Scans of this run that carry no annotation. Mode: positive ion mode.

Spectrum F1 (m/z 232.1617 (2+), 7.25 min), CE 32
60.081 20
84.080 28
85.028 100
143.070 44
151.118 33
165.115 40
173.082 24
174.125 26
183.913 54
191.641 27
200.154 46
213.958 21
217.953 26
302.785 18

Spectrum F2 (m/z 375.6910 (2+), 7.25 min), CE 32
55.424 15
84.044 19
86.096 100
106.746 18
110.071 24
112.112 27
169.129 19
319.150 45
375.692 48
637.275 26
741.817 17

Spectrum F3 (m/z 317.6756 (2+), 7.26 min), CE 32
91.055 16
110.072 46
136.076 100
136.414 17
156.078 89
169.577 33
183.111 16
296.796 18
299.198 30
302.783 26
315.192 27
351.730 15
426.272 24
454.264 22

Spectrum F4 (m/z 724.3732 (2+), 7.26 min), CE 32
110.072 100
120.081 14
129.102 26
136.076 46
185.165 9
212.102 9
706.366 11
711.694 13
712.027 16
712.348 11
718.021 15
724.380 87
819.077 10
819.403 9

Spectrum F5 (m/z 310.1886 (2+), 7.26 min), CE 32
50.779 25
63.008 28
84.045 48
110.072 100
130.051 89
136.075 35
156.078 79
255.157 26
286.678 81
287.179 40
291.731 25
296.917 40

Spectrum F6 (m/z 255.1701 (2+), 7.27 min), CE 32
81.070 49
99.080 30
114.103 64
168.127 21
215.164 48
223.061 31
225.045 39
227.022 30
237.158 100
240.940 21
241.036 50
246.164 50
290.212 25
349.261 17

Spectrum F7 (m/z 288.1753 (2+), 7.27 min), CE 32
81.070 12
84.081 100
129.103 21
147.113 13
148.566 33
157.079 44
209.091 22
242.069 17
260.081 22
266.777 13
279.170 41
279.671 12
288.174 69
302.814 16

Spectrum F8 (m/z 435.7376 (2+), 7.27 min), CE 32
70.065 20
72.081 100
88.039 15
113.071 32
114.055 18
152.071 15
195.114 15
212.140 80
240.134 33
251.140 18
403.230 35
405.703 22
532.274 36
631.341 59

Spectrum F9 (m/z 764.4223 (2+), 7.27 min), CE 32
110.072 100
129.102 86
130.050 34
147.077 62
185.165 86
213.160 49
226.119 42
243.143 47
257.122 35
258.108 34
403.230 36
517.275 68
616.342 72
715.407 39

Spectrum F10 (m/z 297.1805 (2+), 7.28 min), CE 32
73.047 4
84.081 4
129.102 2
148.565 3
157.079 6
209.091 3
265.018 7
266.999 3
281.051 20
283.031 21
285.045 3
297.179 3
299.062 100
300.061 8

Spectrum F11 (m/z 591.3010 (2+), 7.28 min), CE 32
84.045 21
84.081 15
86.096 34
101.071 8
110.071 100
120.081 44
129.102 18
136.077 8
141.067 8
159.077 7
161.092 7
185.092 12
201.124 10
724.407 8

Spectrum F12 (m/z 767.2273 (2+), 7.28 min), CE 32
110.071 100
111.074 7
120.081 27
129.103 27
136.076 21
185.165 8
439.231 9
694.356 8
744.388 8
744.883 16
745.381 8
758.386 8
800.417 10
918.786 11

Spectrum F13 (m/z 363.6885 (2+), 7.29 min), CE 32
110.072 82
122.071 27
136.076 100
165.054 33
167.092 42
178.060 46
182.082 32
195.087 93
297.184 55
315.197 58
318.205 45
319.140 25
345.681 51
376.162 35

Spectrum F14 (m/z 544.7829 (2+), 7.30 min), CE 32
84.045 73
84.081 49
86.096 100
101.071 49
110.071 99
120.081 27
129.102 60
132.102 32
136.076 33
226.118 27
243.137 28
244.130 28
526.227 31
742.370 31

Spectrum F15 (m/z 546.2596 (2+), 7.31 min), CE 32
84.045 13
84.081 11
86.097 20
110.071 36
120.081 100
129.102 13
249.121 10
267.134 23
399.197 44
537.251 11
615.248 30
797.400 12
825.393 29
826.382 10

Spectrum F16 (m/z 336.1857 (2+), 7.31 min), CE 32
91.054 9
110.072 52
119.050 9
136.076 100
137.080 10
156.077 63
301.131 10
309.170 17
313.185 9
318.173 24
318.679 8
319.139 31
444.288 14
462.296 12

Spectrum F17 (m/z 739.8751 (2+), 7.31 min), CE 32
110.071 100
111.075 6
120.081 13
129.102 31
136.076 12
155.092 6
156.076 9
201.123 7
395.214 6
728.366 10
728.620 9
734.363 7
739.879 12
744.877 6

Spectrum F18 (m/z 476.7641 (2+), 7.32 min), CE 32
84.044 39
86.096 100
101.071 28
110.071 33
129.066 13
132.102 17
223.155 23
251.150 28
281.641 17
290.646 13
299.159 15
354.674 19
580.285 14
708.343 37

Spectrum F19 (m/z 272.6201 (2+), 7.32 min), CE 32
55.055 7
85.028 100
110.072 20
111.081 25
129.091 15
156.077 34
213.112 60
254.609 13
258.900 8
263.615 8
329.108 6
353.143 5
371.153 9
454.166 9

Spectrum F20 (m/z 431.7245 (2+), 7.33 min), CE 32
70.065 66
110.071 21
120.065 34
120.081 100
255.110 15
267.133 18
272.135 17
284.662 16
370.238 13
386.177 60
388.245 34
422.719 20
568.310 16
596.316 34

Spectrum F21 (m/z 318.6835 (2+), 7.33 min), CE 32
84.044 10
110.072 69
136.076 17
156.077 100
202.875 21
215.759 11
218.869 27
220.884 32
249.095 19
267.108 21
301.133 13
302.814 12
304.940 11
322.949 16

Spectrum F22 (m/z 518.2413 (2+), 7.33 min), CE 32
84.044 44
84.081 32
86.097 21
110.072 95
120.081 100
129.103 40
136.076 21
152.057 48
157.062 24
175.072 19
188.072 19
205.099 19
603.320 26
732.361 19

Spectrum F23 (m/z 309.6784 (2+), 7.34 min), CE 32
55.936 31
84.045 28
110.071 100
156.078 65
190.872 57
208.884 55
212.089 37
218.870 59
237.396 28
249.098 35
262.894 56
263.900 33
266.126 32
267.108 68

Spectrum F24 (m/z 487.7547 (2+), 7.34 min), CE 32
70.065 15
84.044 12
84.081 12
86.096 23
110.071 100
129.102 15
156.077 65
201.124 28
442.270 65
470.264 13
487.758 37
572.999 21
573.324 13
724.361 13

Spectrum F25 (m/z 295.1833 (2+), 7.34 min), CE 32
84.044 28
190.872 54
208.883 62
218.868 30
236.877 100
248.591 75
250.895 98
254.885 34
257.599 33
263.667 37
268.906 63
281.911 28
285.608 33
295.183 30

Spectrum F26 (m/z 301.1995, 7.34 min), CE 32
86.097 86
110.071 100
116.071 62
141.092 68
185.014 70
209.894 52
221.105 65
283.052 71
285.031 86

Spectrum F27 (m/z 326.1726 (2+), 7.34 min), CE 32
79.055 9
93.071 9
95.087 8
98.984 15
110.071 51
119.050 11
136.076 41
137.048 13
156.077 100
172.990 9
273.145 9
301.128 21
307.650 10
319.139 53

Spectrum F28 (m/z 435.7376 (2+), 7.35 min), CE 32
70.066 100
72.081 22
100.498 17
110.072 20
117.579 19
320.221 26
375.225 19
376.429 19
418.289 20
501.376 20

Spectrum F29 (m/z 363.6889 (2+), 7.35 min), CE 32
109.506 56
110.071 94
136.076 100
137.648 59
172.616 63
182.079 71
203.246 52
255.799 54

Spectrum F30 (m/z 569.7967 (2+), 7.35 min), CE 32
84.045 92
86.096 52
101.071 57
110.071 57
130.050 28
136.075 64
258.108 28
259.092 30
367.209 41
480.296 46
502.783 30
560.291 100
560.797 35
792.437 50

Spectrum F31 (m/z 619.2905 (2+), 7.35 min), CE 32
86.097 100
101.071 15
102.055 8
110.072 53
120.081 47
129.102 49
136.076 42
233.165 13
239.147 10
249.098 7
261.159 8
637.809 17
638.309 11
687.346 16

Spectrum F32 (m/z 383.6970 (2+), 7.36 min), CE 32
84.045 97
102.054 38
105.070 20
110.071 67
156.077 78
252.074 21
267.106 28
271.206 38
299.199 26
302.799 27
338.670 100
347.675 53
378.141 78
396.146 39

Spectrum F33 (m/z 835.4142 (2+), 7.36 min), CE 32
120.081 6
129.103 10
141.066 7
159.078 8
216.098 14
303.132 6
706.410 5
739.361 6
782.890 6
826.401 8
826.890 11
835.408 100
1163.574 6
1262.604 7

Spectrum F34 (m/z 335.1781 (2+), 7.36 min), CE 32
72.127 18
74.970 18
110.072 50
156.075 100
225.856 21
261.058 27
299.208 28
317.218 32
319.142 47
437.696 22
483.402 20
521.690 19

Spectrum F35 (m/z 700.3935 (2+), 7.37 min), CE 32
101.071 85
110.072 44
129.102 95
147.077 61
185.165 100
213.160 48
226.118 54
243.144 44
275.172 49
389.215 60
488.287 62
585.310 37
594.309 36
1059.577 41

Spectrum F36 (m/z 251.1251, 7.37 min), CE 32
74.890 5
84.960 7
98.984 10
174.956 9
188.970 56
192.966 10
193.083 31
204.964 9
206.980 100
218.981 40
236.991 60

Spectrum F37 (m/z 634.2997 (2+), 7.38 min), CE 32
110.072 61
113.071 12
120.081 9
129.103 8
212.140 39
240.134 22
603.302 10
603.796 8
612.306 100
612.804 54
756.359 8
885.412 13
984.482 19
985.477 9

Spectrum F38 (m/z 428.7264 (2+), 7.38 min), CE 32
84.045 100
89.059 25
101.072 16
102.056 33
103.039 41
110.071 38
130.050 59
133.085 21
136.076 75
299.202 17
396.274 21
428.723 26
493.282 20
511.291 18

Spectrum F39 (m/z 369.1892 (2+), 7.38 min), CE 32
88.039 55
93.069 69
93.643 54
95.086 100
109.803 59
110.071 90
135.115 94
147.117 91
161.133 100
175.149 57
361.413 78
361.904 70
404.810 66

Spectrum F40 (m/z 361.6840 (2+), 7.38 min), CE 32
70.065 27
76.693 20
81.071 17
85.116 18
110.072 79
215.141 69
215.758 32
225.096 31
243.109 100
244.115 25
302.780 31
349.403 21

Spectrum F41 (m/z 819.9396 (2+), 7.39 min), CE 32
120.081 3
129.102 31
136.076 30
147.077 4
173.128 27
186.124 9
201.124 9
216.098 4
234.110 6
419.221 5
490.260 7
719.878 4
810.892 3
819.933 100

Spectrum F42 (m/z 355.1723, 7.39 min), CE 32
65.927 3
110.071 3
156.075 4
288.191 4
355.168 100

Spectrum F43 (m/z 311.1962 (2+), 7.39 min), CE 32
86.096 100
110.071 94
146.973 33
156.078 99
176.986 26
206.870 23
225.045 32
236.879 26
269.161 24
284.881 38
288.192 44
293.185 30
296.918 70
302.803 36

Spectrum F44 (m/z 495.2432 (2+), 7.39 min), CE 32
70.065 100
86.096 10
87.055 12
110.072 7
120.081 24
166.087 16
356.162 12
390.193 12
398.707 50
399.208 16
500.229 9
597.239 14
614.264 53
615.268 9

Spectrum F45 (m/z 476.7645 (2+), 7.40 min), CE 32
84.045 19
84.081 24
86.096 42
110.071 53
129.103 15
132.102 16
248.164 14
360.259 44
378.263 68
379.271 17
396.276 67
440.222 21
458.230 100
459.235 28

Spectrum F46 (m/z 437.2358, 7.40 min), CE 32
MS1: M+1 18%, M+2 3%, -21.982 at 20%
437.236 100
437.514 1

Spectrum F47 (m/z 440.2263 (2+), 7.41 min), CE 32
84.045 33
88.040 100
110.071 54
112.085 16
129.066 23
133.060 82
156.078 34
324.168 21
384.182 17
413.695 40
422.227 48
422.711 33
431.215 31
490.295 27

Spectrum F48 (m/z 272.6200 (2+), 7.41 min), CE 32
85.029 82
110.072 27
156.078 26
202.913 50
213.112 45
218.870 17
220.885 17
230.907 22
240.892 19
254.610 42
257.906 18
258.901 100
263.614 51
272.623 18

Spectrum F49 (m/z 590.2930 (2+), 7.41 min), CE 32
84.045 30
84.081 36
86.096 48
101.071 17
102.055 14
110.071 53
120.081 26
129.102 85
136.076 24
239.066 19
240.136 12
262.139 11
581.287 20
590.299 100

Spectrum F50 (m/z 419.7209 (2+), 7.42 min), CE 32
70.065 46
84.044 14
180.140 8
188.107 12
266.155 8
284.169 11
288.195 13
302.175 16
315.193 9
339.137 10
366.243 8
384.252 17
402.265 100
672.399 7

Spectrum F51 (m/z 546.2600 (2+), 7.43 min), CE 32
86.097 8
120.081 100
249.124 12
267.135 26
356.654 9
399.199 35
399.699 9
413.198 8
501.204 11
537.255 10
615.249 39
797.391 12
825.389 32
826.383 9

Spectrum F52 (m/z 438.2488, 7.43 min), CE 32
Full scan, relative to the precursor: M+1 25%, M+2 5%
70.066 3
81.070 11
99.081 4
107.073 7
110.071 2
132.081 2
195.089 6
196.096 3
233.142 3
276.159 4
304.157 2
322.165 37
420.237 6
438.246 100

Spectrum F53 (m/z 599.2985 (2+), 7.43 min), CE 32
84.044 18
84.081 26
86.097 21
110.072 19
129.102 60
239.066 19
262.141 15
554.329 18
555.328 42
581.292 24
581.785 16
590.294 100
590.791 51
599.307 23

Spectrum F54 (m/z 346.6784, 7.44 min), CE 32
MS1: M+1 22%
84.045 32
101.994 37
110.072 100
156.079 40
195.085 38

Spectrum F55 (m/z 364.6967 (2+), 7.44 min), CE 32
110.071 79
136.076 100
165.055 15
178.060 18
182.080 20
195.088 45
295.171 26
302.816 18
336.928 19
346.684 25
347.183 56
355.695 14
376.160 36
426.273 14

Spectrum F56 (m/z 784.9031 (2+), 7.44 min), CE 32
110.072 64
120.081 28
129.102 54
136.076 14
213.160 17
223.145 39
241.156 17
667.995 14
780.127 24
780.393 29
780.648 14
784.894 100
1001.473 52
1001.972 20

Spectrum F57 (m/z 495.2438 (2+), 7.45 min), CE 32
70.066 32
72.081 100
86.097 23
110.072 41
113.072 24
212.139 52
213.142 29
240.134 24
407.962 32
477.284 32
533.283 22
534.280 21
650.312 21
749.369 36

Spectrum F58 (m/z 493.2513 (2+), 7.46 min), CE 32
72.081 96
113.071 32
114.055 15
187.108 13
195.113 14
212.140 100
239.151 13
240.134 49
251.139 13
463.218 14
532.272 71
647.301 41
746.368 59
747.370 16

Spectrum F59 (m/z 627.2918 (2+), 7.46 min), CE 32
98.097 25
110.072 100
112.112 80
120.081 45
129.102 41
211.181 92
212.140 26
239.178 31
605.299 94
605.795 42
751.044 48
751.374 43
756.713 36
757.049 46

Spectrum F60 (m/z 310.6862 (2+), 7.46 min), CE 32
84.045 27
86.097 21
110.072 41
130.051 46
156.077 37
208.882 16
219.168 15
233.164 22
247.164 32
256.167 22
284.878 15
287.187 17
287.682 77
310.688 100

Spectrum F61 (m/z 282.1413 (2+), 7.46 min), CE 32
70.065 14
112.428 13
243.121 26
251.133 17
253.882 33
264.128 24
273.135 52
282.140 49
285.018 16
300.062 100

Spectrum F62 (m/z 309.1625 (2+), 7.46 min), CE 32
81.070 7
110.072 42
152.057 7
156.077 100
160.056 10
163.073 6
169.047 9
190.874 11
208.884 16
218.869 9
236.877 10
262.895 20
291.156 6
297.184 7

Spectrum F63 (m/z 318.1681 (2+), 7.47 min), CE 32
95.085 11
110.071 48
129.651 13
132.081 13
144.080 13
156.077 100
159.092 38
170.062 11
178.098 12
178.354 12
202.875 12
218.870 13
301.155 40
302.813 15

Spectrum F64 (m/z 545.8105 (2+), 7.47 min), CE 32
86.097 10
87.055 11
120.081 100
249.124 10
267.134 31
390.685 10
399.199 57
413.196 13
472.732 10
537.260 11
545.810 18
615.250 27
797.392 10
825.387 33

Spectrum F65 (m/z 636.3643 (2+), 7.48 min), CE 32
101.071 55
110.071 44
129.102 51
130.050 29
147.077 24
185.165 100
213.160 53
231.099 23
261.156 45
360.226 35
521.282 34
530.287 26
931.510 39
1059.575 25

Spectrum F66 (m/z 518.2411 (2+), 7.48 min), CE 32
84.044 35
105.066 44
110.072 33
120.081 44
188.071 85
200.055 30
203.066 63
205.097 63
509.236 42
518.241 76
603.325 77
732.370 100
733.370 31
833.420 34

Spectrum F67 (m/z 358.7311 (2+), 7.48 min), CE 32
74.060 17
84.045 9
84.081 11
86.096 41
101.071 12
129.102 16
130.086 13
142.123 8
147.113 23
187.144 100
215.139 33
243.133 15
260.197 18
502.325 28

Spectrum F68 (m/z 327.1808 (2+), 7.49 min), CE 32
98.984 23
107.049 18
110.072 12
119.049 13
123.044 45
147.046 20
165.056 24
174.993 9
281.178 43
281.677 11
304.178 100
304.685 34
313.203 10
334.239 29

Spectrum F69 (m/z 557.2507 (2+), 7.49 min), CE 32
84.081 6
86.097 5
110.072 6
120.081 8
252.059 5
367.085 4
442.716 16
443.217 6
506.724 5
538.348 27
539.355 12
548.740 14
549.243 7
557.250 100

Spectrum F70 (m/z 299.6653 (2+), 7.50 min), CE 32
84.045 53
110.072 23
130.050 27
141.092 47
160.056 16
211.133 41
281.051 100
282.054 23
282.153 17
283.049 49
285.029 43
285.861 16
290.662 25
302.061 24

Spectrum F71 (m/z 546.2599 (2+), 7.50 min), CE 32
86.096 11
87.055 10
110.071 15
120.081 100
249.124 11
267.134 29
399.199 47
399.700 14
413.198 14
537.256 9
615.248 26
797.390 9
825.387 31
826.384 10

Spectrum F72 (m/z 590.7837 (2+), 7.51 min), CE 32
110.071 27
113.071 16
156.077 33
212.140 53
240.134 32
560.278 7
568.789 100
569.290 49
590.786 11
669.333 12
760.385 7
798.375 22
897.443 31
898.449 12

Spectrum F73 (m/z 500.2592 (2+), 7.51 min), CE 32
70.065 15
72.081 96
88.039 13
113.071 31
114.055 16
195.113 16
201.123 16
212.139 100
240.134 54
241.131 13
532.272 32
661.316 43
760.383 77
761.387 21

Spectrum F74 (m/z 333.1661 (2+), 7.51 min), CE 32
86.096 42
88.039 15
110.072 51
141.066 12
141.102 11
156.077 92
183.114 11
201.124 100
202.125 8
280.646 13
315.195 15
315.648 14
437.215 60
438.216 12

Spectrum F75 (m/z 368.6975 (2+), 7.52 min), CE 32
70.065 20
112.087 22
147.117 17
175.119 100
207.590 31
228.593 39
282.072 22
297.183 16
350.203 29
350.685 21
359.692 43
368.701 36
404.191 25
430.205 56

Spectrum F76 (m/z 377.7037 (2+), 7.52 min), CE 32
70.029 16
84.081 20
86.096 20
87.055 25
88.039 40
346.688 16
347.179 100
347.682 34
355.693 61
356.195 12
369.195 15
377.703 56
411.166 12
450.695 21

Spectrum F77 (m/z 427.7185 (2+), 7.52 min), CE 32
76.825 43
110.072 100
132.650 50
136.076 67
183.277 45
401.195 51
409.707 63
431.703 53

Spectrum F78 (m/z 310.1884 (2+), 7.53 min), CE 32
110.071 89
130.049 31
136.077 26
156.077 41
160.056 34
160.558 25
204.635 27
256.183 35
274.186 57
279.189 39
287.170 100
288.195 63
292.195 53
302.191 27

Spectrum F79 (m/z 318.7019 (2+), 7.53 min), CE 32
95.086 21
110.072 51
112.720 19
156.077 47
159.066 77
202.874 63
203.879 22
212.771 19
218.870 67
220.883 100
293.203 20
304.948 28
322.953 31

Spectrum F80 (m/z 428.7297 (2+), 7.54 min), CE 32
72.081 100
113.071 32
114.055 16
195.113 17
212.140 83
239.150 15
240.134 31
251.139 20
274.186 30
287.135 16
398.695 25
403.229 86
518.258 35
617.326 47

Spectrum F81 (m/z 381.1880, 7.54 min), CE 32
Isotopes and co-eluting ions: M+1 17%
319.100 46
337.108 42
345.119 90
363.136 100

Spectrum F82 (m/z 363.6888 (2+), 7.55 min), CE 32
110.071 75
122.072 15
136.076 78
165.055 18
167.092 32
178.061 35
182.082 25
195.088 100
297.186 20
336.671 48
337.174 15
341.126 17
345.680 35
376.160 70

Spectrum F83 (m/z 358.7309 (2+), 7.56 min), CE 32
74.060 13
84.045 14
84.081 8
86.096 31
101.071 12
129.103 20
130.087 12
147.112 14
187.144 100
215.139 38
243.134 16
260.196 20
484.312 10
502.326 34

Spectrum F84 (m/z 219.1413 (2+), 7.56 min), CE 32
132.079 51
147.084 32
153.084 76
159.084 18
173.048 12
187.001 37
190.996 15
201.044 16
201.131 56
205.012 100
206.981 13
210.137 60
210.639 15
219.141 35

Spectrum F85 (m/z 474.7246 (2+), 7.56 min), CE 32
70.065 21
84.044 26
86.096 26
88.039 24
102.055 27
126.055 29
144.065 100
188.071 68
189.087 92
199.070 26
205.098 37
217.083 46
603.326 55
732.368 79

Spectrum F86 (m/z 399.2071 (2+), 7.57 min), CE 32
86.097 25
110.071 100
136.076 26
176.081 26
201.123 41
213.128 22
221.102 63
248.115 23
249.098 74
297.188 39
315.193 28
381.127 36
390.195 25
430.171 67

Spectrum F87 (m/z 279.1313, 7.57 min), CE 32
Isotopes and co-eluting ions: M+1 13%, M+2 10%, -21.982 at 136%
60.044 4
81.069 3
110.071 3
149.023 20
149.094 3
151.047 6
152.030 7
169.058 11
218.867 5
232.926 3
261.158 3
262.104 10
270.146 5
279.127 100

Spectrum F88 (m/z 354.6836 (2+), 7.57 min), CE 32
86.097 27
110.071 77
112.112 40
114.055 18
136.076 35
156.077 100
167.092 20
178.062 19
195.086 40
209.129 16
227.139 66
336.679 15
376.161 26
454.237 14

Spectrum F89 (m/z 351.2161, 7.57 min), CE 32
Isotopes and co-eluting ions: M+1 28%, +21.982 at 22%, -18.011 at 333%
84.045 56
84.081 64
110.071 83
202.873 44
203.881 40
218.870 82
220.883 49
299.204 41
315.199 64
317.981 34
333.210 100
336.929 55
349.656 55

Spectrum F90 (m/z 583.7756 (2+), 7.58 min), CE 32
110.071 31
113.071 18
156.077 34
212.139 51
240.134 28
532.267 15
540.261 8
553.266 9
561.780 100
562.282 48
669.332 24
784.360 21
883.427 26
884.430 8

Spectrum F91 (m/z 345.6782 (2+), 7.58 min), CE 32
66.151 32
110.071 100
136.077 57
163.580 36
165.054 32
195.089 92
334.655 35

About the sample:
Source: Homo sapiens
Mass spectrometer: Thermo Q Exactive HF-X Orbitrap
Birth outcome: Not-live birth
Clinical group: normal semen quality
Material: seminal plasma
Sample: seminal quality: NSQ
Study: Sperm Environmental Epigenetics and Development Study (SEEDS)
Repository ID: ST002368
